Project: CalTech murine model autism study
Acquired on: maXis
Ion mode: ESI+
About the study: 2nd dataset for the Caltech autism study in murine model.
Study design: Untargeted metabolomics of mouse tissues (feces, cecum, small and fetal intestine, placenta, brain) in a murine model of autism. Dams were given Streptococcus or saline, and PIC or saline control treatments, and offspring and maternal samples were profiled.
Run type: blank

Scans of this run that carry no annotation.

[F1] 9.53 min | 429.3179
429.3169:100
427.3299:9
408.7274:7
395.8889:4
391.7571:4
390.2303:5
386.2972:4
381.9523:3
375.7065:4
360.8507:5
356.0089:4
350.0212:3
343.1936:3
336.9066:6
323.9843:7
314.9592:4
311.2876:5
302.7966:4
299.9543:4
299.9070:5
296.9152:8
295.0451:6
284.8818:8
267.2675:5
262.2523:6
257.8267:7
255.9367:3
247.0081:4
241.9770:4
213.0450:3
209.9648:6
186.9537:7
184.0699:5
173.0103:4
86.0348:6
85.0280:11

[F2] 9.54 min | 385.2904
385.2877:100
383.7444:9
383.1382:5
372.2712:5
370.2744:8
363.7683:9
359.8477:7
344.0651:6
339.7409:6
336.9810:6
336.8883:7
322.9803:7
319.0700:7
309.1788:7
307.9030:9
297.0693:7
295.8862:7
283.0927:6
226.1296:6
212.8789:11
175.0349:9
120.0774:9
118.0247:7

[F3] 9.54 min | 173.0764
173.0764:100
170.0095:6
155.9728:6
153.9614:19
151.9273:21
150.9685:9
149.9402:11
145.0941:7
135.9648:6
132.9565:17
131.9309:4
125.9506:9

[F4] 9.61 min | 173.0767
173.0766:100
167.9687:8
154.9623:10
154.9313:5
149.9597:18
149.9400:10
148.9570:10
143.9706:5
134.9601:9
133.9238:8
131.9292:14
131.9142:8
130.0604:17
116.9245:7
100.9883:10
90.8969:7

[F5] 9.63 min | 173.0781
173.0765:100
169.9471:10
156.8886:9
155.9741:8
153.9326:8
151.9510:6
151.9346:5
150.0149:10
149.9593:13
149.9379:10
133.9279:7
132.9480:8
131.9332:7
130.0589:7
90.9450:7
90.9041:12

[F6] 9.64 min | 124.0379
124.0377:100
116.9771:2
115.9683:1
113.9582:2
106.0248:1
78.0328:6

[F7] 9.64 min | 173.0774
173.0758:100
167.0339:4
149.9380:13
137.9603:7
133.9332:13
125.9624:7
110.9742:5
101.0189:6

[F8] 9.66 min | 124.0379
124.0376:100
115.9627:3
113.9627:1
78.0339:2

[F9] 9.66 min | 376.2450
376.2440:100
374.4301:1
373.7900:2
357.3222:3
355.9840:2
353.8441:2
343.0522:2
334.2237:2
317.2271:3
316.2249:11
306.9673:2
305.8041:2
297.8370:3
295.1041:3
271.8761:2
267.8766:3
264.9351:3
264.1141:6
262.9391:2
261.1332:3
255.1131:3
251.9404:3
249.0836:3
243.0677:2
242.9012:4
227.2021:3
195.1163:3
191.0619:2
185.0195:4
184.9687:2
178.8596:5
175.9838:2
164.1066:4
153.0291:3
151.0970:3
126.9663:3

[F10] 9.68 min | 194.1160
194.1148:100
185.0466:9
179.9890:7
176.9796:5
170.9585:5
168.0922:4
157.0103:5
146.9977:4
139.9879:7
135.0429:12
110.9075:3

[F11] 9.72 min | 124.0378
124.0383:100
113.9627:2
102.9567:1
80.0523:1

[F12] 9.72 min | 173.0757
173.0770:100
156.1391:7
154.9688:6
151.9376:6
150.0123:3
139.0119:8
132.9273:5
131.9286:11
130.0384:5
128.1037:7
125.9621:5
90.8989:5

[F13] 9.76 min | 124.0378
124.0374:100
113.9638:2
96.0415:2
80.0465:2

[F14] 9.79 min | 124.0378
124.0379:100
112.9507:2
106.0303:1
91.0270:2
79.0376:1

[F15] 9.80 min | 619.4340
619.4408:100
616.5266:8
599.8148:4
586.2097:5
555.9879:4
531.7942:4
526.0205:3
519.8453:3
515.3361:3
509.7950:3
495.0023:4
478.7065:3
465.7752:5
458.7208:4
454.8483:3
422.8364:4
407.2344:3
406.4449:3
395.7448:3
388.7010:3
386.4604:3
365.7676:4
365.1349:5
336.8153:5
334.6728:5
317.2083:3
309.0911:3
305.0264:4
278.8584:3
271.8370:3
258.8766:3
244.8951:3
235.0006:3
201.8623:3
153.0172:3
136.0599:4

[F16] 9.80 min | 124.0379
124.0373:100
116.9728:3
115.9625:4
84.9592:2
80.0471:2

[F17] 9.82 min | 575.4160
575.4161:100
551.9802:4
550.0071:7
542.4169:4
533.8384:5
528.4948:6
514.8638:4
500.1486:4
491.9100:7
481.7838:4
479.7615:5
467.3086:5
460.8659:5
454.7124:6
431.1691:4
430.8568:4
420.7120:5
413.7946:9
411.2340:5
392.8789:4
391.8985:4
389.2026:6
365.2357:5
357.2053:5
357.1114:6
353.2415:6
353.1646:5
339.2369:5
325.1898:6
310.0595:6
151.0803:5
146.1064:5
132.9615:5
130.9292:6
124.0504:8
117.9606:7

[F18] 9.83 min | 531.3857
531.3864:100
529.2900:4
529.1704:5
469.8697:3
463.0457:4
449.8961:4
444.8693:5
428.0375:4
425.7833:5
424.0346:3
413.7148:3
411.0197:7
404.9384:4
403.2315:3
397.0471:7
351.8658:3
349.0202:3
343.2091:6
324.9571:3
319.1458:4
318.9862:3
313.8599:6
312.0395:3
294.1650:3
286.9699:4
256.7992:4
240.0277:4
239.9933:5
210.8890:4
205.0413:5
185.8908:4
184.0734:3
183.0637:7
177.9934:3
136.0603:4
134.0908:4

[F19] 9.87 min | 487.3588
487.3630:100
485.7610:20
485.4030:18
467.8728:11
466.2305:11
457.7654:11
449.2405:11
445.3257:10
445.0625:16
443.8030:11
431.0336:10
421.0005:12
404.0212:10
398.7422:10
396.7370:10
395.0593:12
385.9002:10
383.1752:13
382.9427:12
371.8253:10
364.8071:10
355.2513:20
315.8197:10
312.7538:10
284.8012:10
281.0177:10
268.8631:14
249.0388:11
247.8122:14
245.0020:11
206.9173:11
198.8666:11
189.1039:15
187.0421:12
175.0334:10
133.0236:15

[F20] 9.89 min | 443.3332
443.3351:100
423.3534:8
422.2066:7
422.0551:7
413.2759:8
412.7827:8
411.7367:13
410.7440:8
399.8436:12
381.9063:8
345.0750:6
339.7347:8
337.1939:9
337.1664:6
334.8260:7
324.7938:6
317.8768:6
295.9611:10
292.7829:8
285.0928:8
259.9766:7
226.0656:8
224.7977:6
214.8219:7
212.1410:6
207.0875:8
197.0118:8
189.0116:12
184.0732:11
166.0826:8
144.8823:7
123.0794:8
122.9778:7
109.1002:6
99.0905:8
81.0695:11

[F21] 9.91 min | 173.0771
173.0762:100
154.9639:10
149.9581:8
149.9386:7
133.9269:15
132.9531:8
130.0616:8
87.9593:6
84.9583:7

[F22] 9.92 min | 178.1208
178.1199:100
168.9904:8
159.0097:7
155.9626:6
151.0602:8
141.9933:9
136.9252:6
135.9245:8
127.0460:13
119.0474:19

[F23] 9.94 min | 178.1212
178.1183:100
166.0543:9
159.9711:7
153.9372:11
140.9987:8
136.0673:6
135.9241:7
125.0834:5
119.0477:21
97.0983:6

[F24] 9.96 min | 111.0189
109.1261:6
109.0179:50
106.0147:9
102.9523:9
100.0126:42
99.0143:23
98.1272:9
98.0025:30
97.0097:100
96.0078:10
95.8750:12
93.0027:8
90.0060:10
88.9997:12
88.0025:77
87.0031:59
82.9967:18
79.0016:14

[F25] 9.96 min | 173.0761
173.0776:100
156.8899:6
149.9751:9
133.9294:12
131.9471:9
131.9282:9
130.9469:7
90.8962:8

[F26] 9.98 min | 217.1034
217.1039:100
214.8790:6
194.9784:5
193.0052:5
191.9671:4
179.0590:5
177.0081:8
176.9475:15
174.9608:5
171.0938:4
167.0287:5
158.0122:5
156.8850:4
151.9375:5
135.9228:7
133.9575:6
133.9270:40
133.0688:7
132.9582:5
115.9532:5

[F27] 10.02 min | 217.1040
217.1030:100
210.9871:5
208.9547:5
207.1200:9
199.9955:5
194.9630:6
193.9762:6
193.0047:4
175.9563:11
174.9512:5
164.0909:6
157.8930:5
150.9665:6
135.9228:5
133.9282:12
92.9541:6

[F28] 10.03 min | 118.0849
118.0856:100
104.9389:6
96.9349:7

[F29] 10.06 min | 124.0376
124.0384:100
113.9630:2
107.0635:1
106.0266:2
105.9362:2
80.0514:2

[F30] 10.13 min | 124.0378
124.0381:100
115.9657:2
101.9472:1
80.0470:4
78.0316:3

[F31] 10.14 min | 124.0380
124.0379:100
115.9646:2
102.9565:1
96.0431:3
80.0486:6

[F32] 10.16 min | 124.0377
124.0378:100
115.9616:3
105.0182:3
99.9470:1
98.9623:1
92.9451:2
91.9464:2
90.0181:3
80.0477:3
78.0325:2

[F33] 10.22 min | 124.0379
124.0378:100
116.9688:3
114.9662:2
113.9626:1
102.9935:1
83.0669:2
78.0339:1

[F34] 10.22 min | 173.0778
173.0774:100
163.9689:4
158.9909:8
154.9610:3
153.9829:7
149.9663:8
149.9356:8
131.9333:7
125.9621:5

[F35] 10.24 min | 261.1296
261.1301:100
256.9605:9
219.8782:9
218.9849:7
216.1456:6
215.0539:8
214.8649:8
203.0200:6
201.1667:5
195.9528:10
161.9818:6
142.1299:10

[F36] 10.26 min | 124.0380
124.0381:100
116.9687:2
115.9637:1
107.0552:2
97.0468:1
80.0481:3

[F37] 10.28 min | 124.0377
124.0380:100
116.9709:2
115.9641:3
83.0542:2
78.0300:2

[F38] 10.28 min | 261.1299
261.1327:100
259.2856:8
223.1324:11
219.0191:9
213.8929:11
203.1319:8
191.0104:10
187.0703:11
178.1088:13
160.0277:10
142.9735:11
135.0015:9
115.9454:15

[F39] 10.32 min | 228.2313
228.2307:100
224.1557:5
222.1446:5
209.1193:4
205.9894:3
193.9066:5
188.8757:5
187.9912:7
186.9918:5
186.9536:7
186.1197:3
184.9031:7
163.9651:5
160.9713:6
143.9945:5
137.9570:7
111.1157:5
98.9517:4
84.0794:4
83.0842:4

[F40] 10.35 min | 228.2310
228.2310:100
211.9399:9
204.9655:9
204.0199:16
202.0065:9
200.8393:10
189.1191:17
189.0391:12
187.9868:21
187.0059:10
186.9395:11
175.1458:13
167.0640:14
167.0127:9
163.9586:26
139.9837:17
133.9713:7
126.9657:8
99.0768:9
98.0233:13
